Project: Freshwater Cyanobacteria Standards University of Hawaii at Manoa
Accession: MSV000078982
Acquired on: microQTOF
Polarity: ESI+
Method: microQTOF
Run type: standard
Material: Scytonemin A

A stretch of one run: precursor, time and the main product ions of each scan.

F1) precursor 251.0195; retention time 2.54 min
235.9955 100
251.0193 78
237.9924 41
216.0480 13
236.9968 11
201.0264 6
215.0408 5

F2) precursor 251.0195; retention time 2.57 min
235.9953 100
251.0192 77
237.9927 41
216.0486 12
236.9975 9
215.0418 7
201.0255 6

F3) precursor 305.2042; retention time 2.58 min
305.1999 100
169.0802 27
233.1141 26
210.1248 25
276.1764 25
289.1862 24
194.1000 24
232.1169 22
278.1995 19
198.1287 17
220.1151 15
223.1517 15
181.0916 14
196.1201 14

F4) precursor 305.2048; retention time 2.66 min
305.2083 100
250.1564 58
170.0822 32
262.1758 29
169.0844 24
234.1224 24
182.1011 18
206.0900 17
217.0928 17
210.1059 16
256.1503 16
278.1858 16
207.0939 15
231.1057 15

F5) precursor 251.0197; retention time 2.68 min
235.9952 100
251.0190 83
237.9918 46
216.0480 12
236.9983 9
201.0260 6
215.0421 5

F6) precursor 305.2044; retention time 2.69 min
305.2048 100
250.1564 80
169.0788 52
234.1318 45
289.1806 36
221.1201 34
288.1809 34
211.1206 33
168.0838 32
170.0915 32
220.1151 31
278.1897 31
162.1344 30
156.0773 29

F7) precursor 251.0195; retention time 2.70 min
235.9949 100
251.0188 78
237.9926 48
216.0493 13
236.9975 10
201.0270 7
215.0399 6

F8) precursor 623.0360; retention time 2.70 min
540.0065 100
623.0361 96
558.0192 35
477.9920 31
393.9719 28
413.9822 26
475.9971 22
415.9720 17
455.9904 15
331.9554 15
289.9504 13
269.9416 10
541.0065 9
290.9301 9

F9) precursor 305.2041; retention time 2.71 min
250.1641 100
247.1409 95
210.1284 89
218.0959 88
232.1183 70
234.1390 67
219.1137 65
289.1706 59
194.0963 56
220.1119 55
278.1895 53
263.1656 50
276.1861 50
180.0853 48

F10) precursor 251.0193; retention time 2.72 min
235.9950 100
251.0189 80
237.9925 39
216.0484 13
236.9969 12
215.0420 6
201.0271 5

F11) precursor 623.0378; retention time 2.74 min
623.0359 100
540.0080 76
477.9965 24
558.0161 23
393.9740 21
475.9971 19
455.9912 18
331.9546 16
541.0149 13
415.9745 12
413.9828 12
351.9637 11
291.9420 10
287.9533 10

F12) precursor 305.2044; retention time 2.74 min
305.2031 100
278.1984 33
236.1404 30
251.1656 27
210.1307 26
220.1265 26
272.1338 26
263.1656 25
288.1719 23
290.1875 22
169.0839 21
260.1548 21
262.1528 20
164.0688 20

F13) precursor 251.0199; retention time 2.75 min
235.9953 100
251.0187 84
237.9925 40
236.9979 12
216.0481 11
215.0420 6
201.0257 4

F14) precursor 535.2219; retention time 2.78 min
535.2217 100
427.1632 40
428.1676 9
399.1864 5
491.2302 4
533.2064 4
229.0672 3
298.1194 3
383.1737 3
400.1939 3
384.1597 2
299.1101 2
507.1744 2
381.1679 2

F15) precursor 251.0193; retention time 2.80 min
235.9947 100
251.0186 69
237.9924 42
216.0487 13
236.9981 11
215.0408 6
201.0275 4

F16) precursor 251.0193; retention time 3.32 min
235.9941 100
251.0185 89
237.9919 49
216.0481 15
236.9974 14
201.0260 7
215.0406 6

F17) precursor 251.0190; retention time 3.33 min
235.9946 100
251.0185 78
237.9916 48
236.9967 15
216.0486 12
215.0402 7
201.0263 6

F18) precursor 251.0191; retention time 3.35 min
235.9955 100
251.0184 79
237.9921 46
236.9973 15
216.0500 14
201.0250 6
215.0411 6

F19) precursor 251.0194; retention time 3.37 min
235.9947 100
251.0179 89
237.9915 50
216.0489 15
236.9972 12
215.0420 7
201.0262 5

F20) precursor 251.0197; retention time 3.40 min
235.9949 100
251.0183 78
237.9921 45
216.0482 12
236.9967 11
215.0402 5
201.0252 5

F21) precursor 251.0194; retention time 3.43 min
235.9946 100
251.0183 79
237.9923 42
216.0488 13
236.9976 11
215.0404 7
201.0245 5

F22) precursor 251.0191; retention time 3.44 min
235.9948 100
251.0186 63
237.9919 43
216.0493 13
236.9979 11
215.0402 6
201.0245 5

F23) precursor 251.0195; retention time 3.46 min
235.9946 100
251.0191 72
237.9919 45
216.0487 14
236.9981 14
215.0412 6
201.0250 4

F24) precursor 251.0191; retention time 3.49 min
235.9940 100
251.0184 76
237.9922 45
216.0493 13
236.9971 11
215.0414 5
201.0255 5

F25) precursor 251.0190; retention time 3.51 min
235.9948 100
251.0184 69
237.9918 49
216.0488 15
236.9978 10
215.0416 5
201.0252 5

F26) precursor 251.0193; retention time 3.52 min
235.9949 100
251.0187 75
237.9920 47
216.0499 11
236.9985 11
215.0399 6
201.0246 6

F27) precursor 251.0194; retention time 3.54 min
235.9953 100
251.0192 66
237.9924 40
236.9975 14
216.0481 12
215.0406 5
201.0253 5

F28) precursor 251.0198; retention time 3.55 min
235.9947 100
251.0192 90
237.9926 45
216.0485 14
236.9981 12
201.0262 7
215.0421 6

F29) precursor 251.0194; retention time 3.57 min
235.9945 100
251.0181 83
237.9919 46
216.0485 12
236.9975 12
201.0251 8
215.0419 6

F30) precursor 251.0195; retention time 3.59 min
235.9955 100
251.0192 72
237.9923 46
216.0502 13
236.9981 11
215.0413 6
201.0244 6

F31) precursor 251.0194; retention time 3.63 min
235.9950 100
251.0191 72
237.9916 51
236.9979 12
216.0484 12
215.0422 8
201.0268 6

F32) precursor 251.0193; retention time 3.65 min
235.9949 100
251.0186 73
237.9917 44
236.9966 13
216.0466 11
201.0262 7
215.0420 5

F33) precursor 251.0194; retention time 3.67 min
235.9949 100
251.0183 82
237.9929 43
216.0489 16
236.9995 8
201.0256 7
215.0399 6

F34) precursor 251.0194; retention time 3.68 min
235.9950 100
251.0186 90
237.9919 49
236.9987 11
216.0475 10
215.0404 8
201.0248 6

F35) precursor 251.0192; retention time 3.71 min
235.9947 100
251.0185 87
237.9920 42
236.9974 14
216.0484 13
215.0420 7
201.0257 5
218.0464 4

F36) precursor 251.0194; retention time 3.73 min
235.9947 100
251.0187 75
237.9925 46
236.9973 15
216.0487 12
201.0258 5
215.0412 5

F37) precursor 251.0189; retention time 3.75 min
235.9943 100
251.0183 81
237.9917 44
216.0484 15
236.9972 12
215.0403 8
201.0261 4

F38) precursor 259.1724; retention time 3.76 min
259.1695 100
233.1744 22
241.9914 18
241.0560 15
255.0089 12

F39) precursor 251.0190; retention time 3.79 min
235.9946 100
251.0185 89
237.9913 51
216.0485 15
236.9981 11
215.0419 7
201.0271 6

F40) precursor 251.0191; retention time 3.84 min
235.9946 100
251.0191 84
237.9918 46
216.0494 12
236.9960 12
201.0273 6
215.0406 6

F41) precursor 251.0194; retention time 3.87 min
235.9952 100
251.0188 65
237.9926 40
216.0479 11
236.9986 8
215.0413 5
201.0247 4

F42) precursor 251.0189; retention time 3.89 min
235.9954 100
251.0191 71
237.9920 47
236.9981 16
216.0498 15
215.0411 7
201.0272 6

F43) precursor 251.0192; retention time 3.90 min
235.9948 100
251.0187 82
237.9922 43
236.9971 15
216.0485 14
201.0268 6
215.0400 6

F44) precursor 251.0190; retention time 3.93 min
251.0185 100
235.9947 99
237.9933 47
216.0489 16
236.9988 10
201.0263 7
215.0433 6
218.0485 4

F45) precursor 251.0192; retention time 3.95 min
235.9948 100
251.0187 90
237.9922 46
236.9969 15
216.0482 12
215.0410 7
201.0268 7

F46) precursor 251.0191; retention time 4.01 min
235.9946 100
251.0188 87
237.9923 45
216.0487 17
236.9981 9
201.0273 6
215.0420 6

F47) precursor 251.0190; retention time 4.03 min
235.9949 100
251.0183 89
237.9929 45
216.0496 14
236.9974 11
215.0412 5
201.0272 5

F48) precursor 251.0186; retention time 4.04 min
235.9943 100
251.0181 98
237.9918 52
216.0491 13
236.9962 11
215.0403 8
201.0249 6

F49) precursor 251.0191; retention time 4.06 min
235.9949 100
251.0186 67
237.9925 41
216.0481 10
236.9973 9
215.0413 5

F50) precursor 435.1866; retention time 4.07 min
312.3066 100
264.1385 68
335.1978 68
268.9987 59
288.1357 59
296.2751 55
401.2465 52
321.1824 48
268.8942 46
338.2039 46
349.1701 46
187.0022 45
224.1527 45
286.1158 45

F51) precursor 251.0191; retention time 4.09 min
235.9948 100
251.0191 92
237.9922 57
216.0498 13
236.9992 12
215.0408 9
201.0248 6
218.0462 4

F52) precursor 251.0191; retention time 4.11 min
235.9946 100
251.0191 88
237.9918 56
216.0500 16
236.9982 15
201.0258 7
215.0430 7

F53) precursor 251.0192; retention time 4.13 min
235.9948 100
251.0185 71
237.9924 44
216.0461 11
236.9982 11
215.0405 7
238.9923 5
201.0254 5

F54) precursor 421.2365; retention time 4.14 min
421.2349 100
321.1528 25
260.1342 9
322.1512 7
284.0601 7
221.0597 6
310.1714 6
231.0960 6
289.1653 6
337.1964 6
352.1483 6
304.1832 6
335.1161 6
355.2113 6

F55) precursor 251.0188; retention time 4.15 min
251.0184 100
235.9946 93
237.9915 54
236.9978 16
216.0479 12
215.0384 9
201.0255 8
218.0461 4

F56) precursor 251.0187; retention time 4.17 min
235.9949 100
251.0188 86
237.9923 37
236.9980 12
215.0401 10
216.0497 10
201.0256 7

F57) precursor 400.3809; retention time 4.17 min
311.2990 100
312.3002 24
400.3807 23

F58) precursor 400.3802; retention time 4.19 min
311.2994 100
400.3795 23
312.3029 17

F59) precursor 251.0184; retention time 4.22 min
235.9944 100
251.0184 97
237.9915 53
236.9973 10
216.0459 10
215.0429 6
201.0249 5

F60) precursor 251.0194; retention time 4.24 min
235.9945 100
251.0184 71
237.9925 50
216.0486 17
236.9982 9
215.0408 8
201.0271 6

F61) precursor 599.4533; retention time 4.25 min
599.4514 100
269.0044 10
596.3884 3
595.3923 2
504.5852 2
555.3909 2
560.8870 2
253.0177 2
322.2427 2
372.0824 2
397.3094 2
521.3901 2
268.3040 2
322.8610 2

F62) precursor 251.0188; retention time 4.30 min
235.9941 100
251.0180 91
237.9914 49
216.0478 15
236.9967 10
215.0392 9
201.0264 6

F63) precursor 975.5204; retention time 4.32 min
671.3204 100
367.1281 91
340.1150 62
673.3198 46
672.3205 40
278.1917 40
369.1246 30
644.3120 23
279.1978 18
342.1146 17
561.3894 17
385.1378 15
674.3198 14
341.1152 13

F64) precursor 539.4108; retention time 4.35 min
366.3409 100
394.3344 27
348.3300 24
412.3435 20
367.3418 18
312.2938 14
294.2830 12
384.3506 9
277.2552 8
395.3366 6
349.3336 5
259.2482 4
413.3441 4

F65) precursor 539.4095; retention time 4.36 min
366.3381 100
394.3369 25
367.3436 23
348.3294 17
412.3467 17
294.2842 15
312.2939 11
384.3479 9
277.2536 8
413.3495 7
395.3413 5
259.2493 5
349.3299 5

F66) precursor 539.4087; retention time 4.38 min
366.3418 100
367.3417 50
348.3331 36
412.3430 34
312.2965 24
394.3368 24
384.3535 14
294.2832 9
259.2532 9
395.3362 8
413.3572 6
295.2820 6
395.4818 6
207.1109 6

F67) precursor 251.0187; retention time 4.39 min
235.9942 100
251.0184 69
237.9923 54
236.9948 12
216.0467 9
215.0414 6
201.0257 6

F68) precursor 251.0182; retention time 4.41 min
235.9948 100
251.0186 75
237.9921 44
236.9978 15
216.0503 11
215.0421 7

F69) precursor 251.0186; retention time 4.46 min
235.9946 100
251.0183 97
237.9930 47
216.0499 14
236.9967 10
215.0424 9
217.0436 4

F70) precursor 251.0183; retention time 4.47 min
235.9942 100
251.0190 80
237.9915 47
216.0483 18
236.9971 14
215.0415 9
201.0248 5

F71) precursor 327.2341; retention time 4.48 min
327.2361 100
311.1308 33
290.1626 27
325.2018 18
216.0017 8

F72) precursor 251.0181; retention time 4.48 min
235.9935 100
251.0190 97
237.9925 47
236.9981 16
216.0473 16
201.0244 7
218.0457 4

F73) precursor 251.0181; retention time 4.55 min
251.0179 100
235.9942 92
237.9923 51
216.0498 17
236.9977 14
215.0403 13
201.0256 10
218.0489 5

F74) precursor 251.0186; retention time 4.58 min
235.9944 100
251.0178 92
237.9923 47
216.0501 17
236.9993 13
215.0374 9
201.0257 6
174.0117 6

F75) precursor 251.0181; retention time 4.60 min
235.9944 100
251.0188 51
237.9914 39
216.0485 10
236.9969 10
215.0397 9

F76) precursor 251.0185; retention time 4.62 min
235.9940 100
251.0173 92
237.9914 45
216.0499 19
236.9935 15

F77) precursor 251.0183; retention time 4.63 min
235.9937 100
251.0176 95
237.9913 51
216.0473 17
236.9955 13
215.0428 8
238.9899 6
201.0238 5

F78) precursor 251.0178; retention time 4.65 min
235.9939 100
251.0178 88
237.9917 65
216.0479 23
236.9964 17
215.0402 12
201.0268 6

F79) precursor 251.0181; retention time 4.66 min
251.0187 100
235.9951 98
237.9919 64
216.0493 20
236.9967 14
215.0416 8
218.0451 5
201.0213 5

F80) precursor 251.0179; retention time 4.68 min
251.0178 100
235.9937 99
237.9926 44
216.0476 13
236.9928 12
238.9924 6
201.0257 5
215.0421 4

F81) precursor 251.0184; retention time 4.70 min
235.9944 100
251.0171 91
237.9918 42
216.0465 12
236.9989 11
201.0253 7
215.0379 6

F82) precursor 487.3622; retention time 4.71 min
487.3615 100
422.1317 3
484.3307 3
307.1253 3
473.2421 3
307.3264 2
298.8151 2
451.1929 2
328.2205 2
485.3132 2
320.9738 2
332.1238 2
452.2767 2
471.3304 2

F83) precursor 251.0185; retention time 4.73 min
235.9943 100
251.0166 91
237.9918 41
216.0476 13
236.9986 9

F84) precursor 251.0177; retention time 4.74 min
235.9937 100
251.0178 98
237.9920 54
216.0500 13
237.0006 12
215.0419 10
238.9915 7
201.0250 6

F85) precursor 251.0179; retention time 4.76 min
235.9931 100
251.0187 88
237.9908 53
216.0492 12
236.9977 12
215.0381 8
217.0450 6
201.0243 6
218.0475 5

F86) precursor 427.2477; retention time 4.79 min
315.1299 100
385.2628 68
301.1572 61
395.3208 48
263.1242 45
292.1313 41
425.5020 41
262.9898 39
316.1272 39
425.2809 36
343.2280 32
339.3185 30
394.9115 30
388.3268 29

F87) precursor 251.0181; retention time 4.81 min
251.0192 100
235.9940 92
237.9915 58
216.0456 12
236.9972 11
215.0453 11
201.0296 8
174.0159 7
218.0488 4

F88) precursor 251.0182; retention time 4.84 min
251.0181 100
235.9937 99
237.9914 76
216.0512 21
236.9971 19
215.0384 16
201.0258 6
174.0150 5

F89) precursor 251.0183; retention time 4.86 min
235.9950 100
251.0172 76
237.9928 49
236.9957 18
216.0483 14
215.0423 8
217.0550 5
218.0446 5

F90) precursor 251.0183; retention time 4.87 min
235.9942 100
251.0182 96
237.9921 53
216.0458 15
236.9997 10
215.0462 6
238.9888 5

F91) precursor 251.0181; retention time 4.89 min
235.9945 100
251.0191 79
237.9927 51
216.0512 19
236.9962 19
215.0416 9
174.0127 5
